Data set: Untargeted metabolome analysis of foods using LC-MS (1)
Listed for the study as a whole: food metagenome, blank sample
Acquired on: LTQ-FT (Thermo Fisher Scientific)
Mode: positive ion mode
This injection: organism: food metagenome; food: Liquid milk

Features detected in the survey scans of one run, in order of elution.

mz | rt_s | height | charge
857.624 | 2824 | 6.7e5 | -
857.582 | 2824 | 6.2e5 | 3
894.912 | 2824 | 6.2e5 | -
1083.947 | 2824 | 5.8e5 | -
1143.661 | 2824 | 5.6e5 | -
980.000 | 2824 | 5.5e5 | -
1469.714 | 2824 | 5.3e5 | -
1082.134 | 2824 | 4.8e5 | -
1371.864 | 2824 | 4.8e5 | -
1029.232 | 2824 | 4.6e5 | -
1210.760 | 2824 | 4.4e5 | -
1083.470 | 2825 | 1.3e6 | -
1083.103 | 2825 | 9.1e5 | -
980.046 | 2825 | 8.9e5 | -
894.826 | 2825 | 8.7e5 | -
1054.558 | 2825 | 8.6e5 | 2
980.096 | 2825 | 8.4e5 | -
895.172 | 2825 | 8.2e5 | -
935.590 | 2825 | 7.8e5 | -
857.665 | 2825 | 7.6e5 | -
1143.222 | 2825 | 7.2e5 | 3
1029.250 | 2825 | 7.1e5 | -
1286.059 | 2825 | 7.1e5 | -
979.953 | 2825 | 7.0e5 | 3
1210.585 | 2825 | 7.0e5 | -
894.998 | 2825 | 6.1e5 | -
935.860 | 2825 | 5.7e5 | -
823.397 | 2825 | 5.6e5 | -
1210.468 | 2825 | 5.5e5 | -
1184.840 | 2825 | 4.6e5 | -
987.952 | 2825 | 4.3e5 | -
935.544 | 2827 | 1.2e6 | -
1028.999 | 2827 | 9.9e5 | -
857.749 | 2827 | 9.2e5 | -
987.533 | 2827 | 7.7e5 | -
1077.400 | 2827 | 7.5e5 | -
1083.525 | 2827 | 7.0e5 | -
1054.808 | 2827 | 6.7e5 | -
1480.928 | 2827 | 6.7e5 | -
1028.900 | 2827 | 6.0e5 | -
895.217 | 2827 | 5.7e5 | -
1184.939 | 2827 | 5.7e5 | -
1185.140 | 2827 | 5.6e5 | -
1077.491 | 2827 | 5.4e5 | -
1316.157 | 2827 | 5.2e5 | 3
1480.553 | 2827 | 5.0e5 | 2
690.497 | 2827 | 4.6e5 | -
895.129 | 2827 | 4.1e5 | -
1077.217 | 2829 | 8.2e5 | -
1316.380 | 2829 | 8.2e5 | -
1028.950 | 2829 | 7.8e5 | -
1480.800 | 2829 | 7.0e5 | -
1316.266 | 2829 | 6.0e5 | 3
1286.246 | 2829 | 5.9e5 | -
1480.676 | 2829 | 5.8e5 | -
1481.303 | 2829 | 4.7e5 | -
1384.190 | 2829 | 4.1e5 | -
1203.208 | 2830 | 1.1e6 | -
952.795 | 2830 | 8.7e5 | -
1083.048 | 2830 | 8.3e5 | -
1185.242 | 2830 | 6.3e5 | -
1076.945 | 2830 | 6.3e5 | -
914.481 | 2830 | 6.0e5 | -
879.464 | 2830 | 6.0e5 | -
1089.332 | 2830 | 5.3e5 | -
1245.974 | 2830 | 5.1e5 | -
1481.178 | 2830 | 5.0e5 | -
1384.410 | 2830 | 4.9e5 | -
789.119 | 2830 | 4.2e5 | -
1384.301 | 2830 | 4.2e5 | -
1088.429 | 2832 | 1.2e6 | 3
1203.160 | 2832 | 1.2e6 | -
1088.809 | 2832 | 9.6e5 | -
914.600 | 2832 | 9.0e5 | -
994.261 | 2832 | 8.6e5 | -
987.617 | 2832 | 8.5e5 | -
952.543 | 2832 | 7.9e5 | -
1077.126 | 2832 | 7.3e5 | -
1203.110 | 2832 | 7.0e5 | -
952.877 | 2832 | 6.8e5 | -
1316.710 | 2832 | 6.6e5 | -
911.724 | 2832 | 6.1e5 | -
1270.009 | 2832 | 5.8e5 | -
911.956 | 2832 | 5.7e5 | -
1076.464 | 2832 | 5.5e5 | -
952.835 | 2832 | 5.4e5 | -
1142.798 | 2832 | 5.3e5 | -
1344.295 | 2832 | 5.1e5 | 3
1039.002 | 2832 | 4.4e5 | 2
911.876 | 2832 | 4.4e5 | -
1088.671 | 2833 | 1.5e6 | -
1039.274 | 2833 | 1.3e6 | -
1039.183 | 2833 | 1.1e6 | -
1344.418 | 2833 | 1.0e6 | -
1143.050 | 2833 | 9.5e5 | -
1039.321 | 2833 | 9.3e5 | -
952.585 | 2833 | 8.5e5 | -
1203.315 | 2833 | 7.6e5 | -
1269.773 | 2833 | 6.4e5 | -
1203.467 | 2833 | 6.2e5 | -
1269.720 | 2833 | 6.0e5 | -
1203.265 | 2833 | 5.7e5 | -
987.450 | 2833 | 5.6e5 | 3
994.306 | 2833 | 5.3e5 | -
1270.060 | 2833 | 5.1e5 | -
1428.562 | 2833 | 5.0e5 | -
993.868 | 2833 | 4.9e5 | -
847.064 | 2833 | 4.7e5 | -
846.887 | 2833 | 4.6e5 | -
993.785 | 2833 | 4.4e5 | 3
1384.524 | 2833 | 4.2e5 | -
1088.619 | 2835 | 2.1e6 | -
994.002 | 2835 | 1.6e6 | -
1039.230 | 2835 | 1.4e6 | -
879.576 | 2835 | 1.3e6 | -
1039.090 | 2835 | 1.2e6 | -
1039.138 | 2835 | 1.2e6 | -
1088.524 | 2835 | 1.2e6 | -
1039.366 | 2835 | 1.1e6 | -
914.563 | 2835 | 1.0e6 | -
994.046 | 2835 | 9.8e5 | -
914.720 | 2835 | 8.3e5 | -
1142.850 | 2835 | 8.2e5 | 3
879.386 | 2835 | 7.9e5 | -
879.538 | 2835 | 7.9e5 | -
1143.251 | 2835 | 7.7e5 | -
914.641 | 2835 | 7.1e5 | -
879.427 | 2835 | 6.4e5 | -
1344.711 | 2835 | 6.1e5 | -
1428.379 | 2835 | 5.6e5 | -
952.710 | 2835 | 5.3e5 | -
1043.351 | 2835 | 4.9e5 | -
1316.495 | 2835 | 4.8e5 | -
1413.537 | 2835 | 4.4e5 | -
1344.355 | 2835 | 4.2e5 | -
846.963 | 2835 | 4.1e5 | -
1027.047 | 2837 | 1.4e6 | -
1142.951 | 2837 | 1.3e6 | -
1081.210 | 2837 | 1.2e6 | -
1143.150 | 2837 | 1.1e6 | -
994.087 | 2837 | 1.1e6 | -
952.663 | 2837 | 9.8e5 | -
978.139 | 2837 | 9.2e5 | 3
1209.592 | 2837 | 8.9e5 | -
1088.473 | 2837 | 8.7e5 | -
993.957 | 2837 | 8.6e5 | -
1081.258 | 2837 | 8.4e5 | -
993.917 | 2837 | 8.2e5 | -
1203.053 | 2837 | 8.1e5 | -
1039.412 | 2837 | 8.0e5 | -
952.750 | 2837 | 7.7e5 | -
1428.436 | 2837 | 7.3e5 | -
1269.834 | 2837 | 7.2e5 | -
1081.310 | 2837 | 7.2e5 | -
1209.477 | 2837 | 7.1e5 | -
1142.998 | 2837 | 7.0e5 | -
1369.332 | 2837 | 6.7e5 | -
856.248 | 2837 | 6.2e5 | -
914.683 | 2837 | 5.9e5 | -
935.499 | 2837 | 5.5e5 | -
1141.495 | 2837 | 5.3e5 | -
994.348 | 2837 | 5.0e5 | -
847.001 | 2837 | 4.7e5 | -
966.116 | 2837 | 4.5e5 | -
1428.813 | 2837 | 4.4e5 | -
1081.101 | 2838 | 1.7e6 | -
1081.154 | 2838 | 1.5e6 | -
1026.996 | 2838 | 1.3e6 | -
978.188 | 2838 | 1.2e6 | -
856.122 | 2838 | 1.1e6 | -
978.237 | 2838 | 1.1e6 | -
1027.197 | 2838 | 1.1e6 | -
893.213 | 2838 | 1.1e6 | -
1283.681 | 2838 | 1.0e6 | -
933.678 | 2838 | 1.0e6 | -
893.302 | 2838 | 9.2e5 | -
994.216 | 2838 | 9.0e5 | -
1360.668 | 2838 | 8.8e5 | -
893.432 | 2838 | 8.8e5 | -
893.475 | 2838 | 8.1e5 | -
1089.135 | 2838 | 8.0e5 | -
1143.102 | 2838 | 7.6e5 | -
893.127 | 2838 | 7.3e5 | -
893.388 | 2838 | 6.7e5 | -
1283.611 | 2838 | 6.6e5 | -
1088.381 | 2838 | 6.4e5 | -
1360.287 | 2838 | 6.1e5 | 2
1202.988 | 2838 | 6.1e5 | -
990.028 | 2838 | 5.8e5 | -
1208.582 | 2838 | 5.3e5 | -
1369.462 | 2838 | 5.3e5 | -
1209.366 | 2838 | 5.2e5 | 3
1027.440 | 2838 | 5.1e5 | -
934.136 | 2838 | 5.1e5 | -
1208.055 | 2838 | 4.7e5 | -
1350.612 | 2838 | 4.3e5 | -
990.211 | 2838 | 4.2e5 | -
933.815 | 2840 | 1.7e6 | -
933.861 | 2840 | 1.3e6 | -
1208.408 | 2840 | 9.6e5 | -
933.722 | 2840 | 8.9e5 | -
821.999 | 2840 | 7.6e5 | -
1141.385 | 2840 | 7.1e5 | -
1140.934 | 2840 | 6.9e5 | 3
1360.544 | 2840 | 6.9e5 | 2
989.939 | 2840 | 6.8e5 | -
893.561 | 2840 | 6.1e5 | -
1209.923 | 2840 | 6.0e5 | -
821.876 | 2840 | 5.8e5 | -
1026.898 | 2840 | 5.7e5 | 3
1360.906 | 2840 | 5.6e5 | -
1088.328 | 2840 | 5.3e5 | -
1361.163 | 2840 | 4.6e5 | -
952.498 | 2840 | 4.4e5 | -
1081.049 | 2842 | 1.6e6 | -
856.082 | 2842 | 1.3e6 | -
1080.943 | 2842 | 1.3e6 | -
893.346 | 2842 | 1.2e6 | -
1027.097 | 2842 | 1.2e6 | -
1141.051 | 2842 | 1.1e6 | -
933.907 | 2842 | 1.1e6 | -
978.092 | 2842 | 1.1e6 | 3
1207.935 | 2842 | 1.0e6 | -
933.952 | 2842 | 1.0e6 | -
978.520 | 2842 | 1.0e6 | -
1027.147 | 2842 | 1.0e6 | -
1140.996 | 2842 | 1.0e6 | -
934.088 | 2842 | 9.4e5 | -
1142.901 | 2842 | 9.0e5 | -
1369.130 | 2842 | 8.3e5 | -
1208.172 | 2842 | 8.1e5 | -
1208.229 | 2842 | 8.0e5 | -
822.038 | 2842 | 7.9e5 | -
1208.289 | 2842 | 7.8e5 | -
1208.527 | 2842 | 7.1e5 | -
1368.992 | 2842 | 6.9e5 | -
978.046 | 2842 | 6.8e5 | 3
1089.023 | 2842 | 6.7e5 | -
1369.064 | 2842 | 6.6e5 | -
856.206 | 2842 | 6.6e5 | -
1027.299 | 2842 | 6.5e5 | -
893.171 | 2842 | 6.5e5 | -
856.165 | 2842 | 6.2e5 | -
1283.868 | 2842 | 6.1e5 | -
1141.444 | 2842 | 5.5e5 | -
790.304 | 2842 | 5.2e5 | -
1081.366 | 2842 | 5.1e5 | -
1350.835 | 2842 | 5.1e5 | -
1081.468 | 2842 | 5.0e5 | -
977.996 | 2842 | 4.3e5 | 3
978.284 | 2843 | 1.6e6 | -
933.771 | 2843 | 1.2e6 | -
1026.946 | 2843 | 1.1e6 | -
1080.993 | 2843 | 9.7e5 | -
1208.352 | 2843 | 8.7e5 | -
1127.629 | 2843 | 7.7e5 | -
1027.394 | 2843 | 7.6e5 | -
1207.994 | 2843 | 7.2e5 | -
1141.330 | 2843 | 7.1e5 | -
989.756 | 2843 | 6.6e5 | -
989.847 | 2843 | 5.7e5 | -
1089.235 | 2843 | 5.6e5 | -
1360.421 | 2843 | 4.4e5 | -
1368.927 | 2843 | 4.3e5 | -
1141.163 | 2845 | 1.0e6 | -
893.259 | 2845 | 1.0e6 | -
1141.219 | 2845 | 8.9e5 | -
1283.556 | 2845 | 8.7e5 | -
934.044 | 2845 | 8.2e5 | -
911.646 | 2845 | 7.0e5 | -
789.146 | 2845 | 6.9e5 | -
1080.887 | 2845 | 6.6e5 | -
911.879 | 2845 | 4.5e5 | -
1479.550 | 2846 | 1.5e6 | -
613.786 | 2846 | 8.6e5 | -
690.509 | 2846 | 8.4e5 | -
1208.114 | 2846 | 7.0e5 | -
750.201 | 2846 | 6.7e5 | -
910.107 | 2846 | 6.7e5 | 1
845.959 | 2846 | 6.2e5 | -
747.085 | 2846 | 5.4e5 | -
1185.041 | 2846 | 4.8e5 | -
846.814 | 2846 | 4.7e5 | -
675.747 | 2846 | 4.7e5 | -
424.933 | 2846 | 4.6e5 | -
673.218 | 2846 | 4.5e5 | -
1478.924 | 2848 | 7.6e6 | -
1076.035 | 2848 | 5.6e6 | -
1183.238 | 2848 | 5.3e6 | -
986.533 | 2848 | 5.3e6 | -
1075.672 | 2848 | 5.1e6 | 1
910.493 | 2848 | 4.9e6 | -
1075.581 | 2848 | 3.4e6 | -
1076.217 | 2848 | 2.9e6 | -
845.529 | 2848 | 2.8e6 | -
845.387 | 2848 | 2.6e6 | -
1075.490 | 2848 | 2.4e6 | -
1076.311 | 2848 | 1.9e6 | -
789.160 | 2848 | 1.5e6 | -
843.093 | 2848 | 8.3e5 | -
962.240 | 2848 | 7.6e5 | -
1182.834 | 2848 | 7.1e5 | -
562.070 | 2848 | 6.7e5 | -
517.715 | 2848 | 6.4e5 | -
1052.574 | 2848 | 5.7e5 | -
748.640 | 2848 | 5.5e5 | -
1074.304 | 2848 | 5.3e5 | -
1039.454 | 2848 | 5.3e5 | -
677.019 | 2848 | 5.2e5 | -
1124.107 | 2848 | 5.2e5 | -
561.193 | 2848 | 4.9e5 | -
563.832 | 2848 | 4.3e5 | -
560.319 | 2848 | 4.3e5 | -
1125.866 | 2848 | 4.1e5 | -
1075.762 | 2849 | 7.2e6 | -
1314.819 | 2849 | 6.9e6 | -
1183.437 | 2849 | 6.0e6 | -
1314.489 | 2849 | 5.8e6 | -
1479.298 | 2849 | 4.7e6 | -
1183.138 | 2849 | 4.7e6 | -
910.339 | 2849 | 4.5e6 | -
910.647 | 2849 | 4.1e6 | -
1478.674 | 2849 | 4.1e6 | 2
986.617 | 2849 | 3.0e6 | -
845.457 | 2849 | 3.0e6 | -
1478.549 | 2849 | 2.9e6 | 2
1183.638 | 2849 | 2.9e6 | -
845.673 | 2849 | 2.3e6 | 1
1314.268 | 2849 | 2.0e6 | 3
1182.936 | 2849 | 2.0e6 | 1
1315.265 | 2849 | 1.9e6 | -
845.315 | 2849 | 1.8e6 | 2
1183.837 | 2849 | 1.7e6 | -
1075.398 | 2849 | 1.1e6 | -
985.866 | 2849 | 9.7e5 | -
614.737 | 2849 | 6.9e5 | -
613.776 | 2849 | 6.6e5 | -
552.404 | 2849 | 5.6e5 | -
1088.703 | 2849 | 4.6e5 | -
1052.634 | 2849 | 4.2e5 | -
986.199 | 2851 | 7.4e6 | -
1075.944 | 2851 | 6.2e6 | -
1478.799 | 2851 | 6.1e6 | 1
910.416 | 2851 | 5.2e6 | -
1314.379 | 2851 | 3.8e6 | 3
910.724 | 2851 | 3.4e6 | -
1315.154 | 2851 | 3.2e6 | -
910.262 | 2851 | 2.6e6 | -
1076.303 | 2851 | 2.2e6 | -
910.801 | 2851 | 2.1e6 | -
1478.425 | 2851 | 2.1e6 | 1
1076.401 | 2851 | 1.5e6 | -
789.294 | 2851 | 1.0e6 | -
964.821 | 2851 | 8.4e5 | -
1314.124 | 2851 | 8.3e5 | -
789.093 | 2851 | 8.2e5 | 3
789.027 | 2851 | 7.4e5 | -
1127.684 | 2851 | 5.7e5 | -
739.961 | 2851 | 4.3e5 | -
986.116 | 2852 | 7.8e6 | 3
986.283 | 2852 | 7.5e6 | -
1075.853 | 2852 | 7.4e6 | -
1183.338 | 2852 | 5.6e6 | -
910.569 | 2852 | 5.5e6 | -
986.033 | 2852 | 5.3e6 | 3
1076.125 | 2852 | 5.2e6 | -
845.600 | 2852 | 2.8e6 | -
1183.038 | 2852 | 2.6e6 | 2
985.950 | 2852 | 2.5e6 | 1
1183.738 | 2852 | 2.3e6 | -
910.184 | 2852 | 1.7e6 | -
789.226 | 2852 | 1.7e6 | -
910.955 | 2852 | 1.1e6 | -
845.243 | 2852 | 1.0e6 | 2
690.481 | 2852 | 9.3e5 | -
613.763 | 2852 | 9.0e5 | -
1077.578 | 2852 | 7.8e5 | -
845.171 | 2852 | 6.9e5 | -
562.950 | 2852 | 6.7e5 | -
519.210 | 2852 | 6.6e5 | -
967.415 | 2852 | 6.4e5 | -
612.644 | 2852 | 6.3e5 | -
1076.491 | 2852 | 6.0e5 | -
552.388 | 2852 | 5.9e5 | -
959.673 | 2852 | 5.7e5 | -
1315.600 | 2852 | 5.7e5 | -
1120.606 | 2852 | 5.6e5 | -
516.971 | 2852 | 4.9e5 | -
1350.723 | 2852 | 4.8e5 | -
1479.921 | 2852 | 4.6e5 | -
610.564 | 2852 | 4.4e5 | -
1314.931 | 2854 | 6.0e6 | -
1074.461 | 2854 | 4.9e5 | -
1052.366 | 2854 | 4.8e5 | -
1006.345 | 2854 | 4.6e5 | -
910.878 | 2855 | 1.2e6 | -
986.868 | 2855 | 8.7e5 | 1
1478.299 | 2855 | 8.0e5 | -
788.959 | 2855 | 7.2e5 | -
613.794 | 2855 | 7.1e5 | -
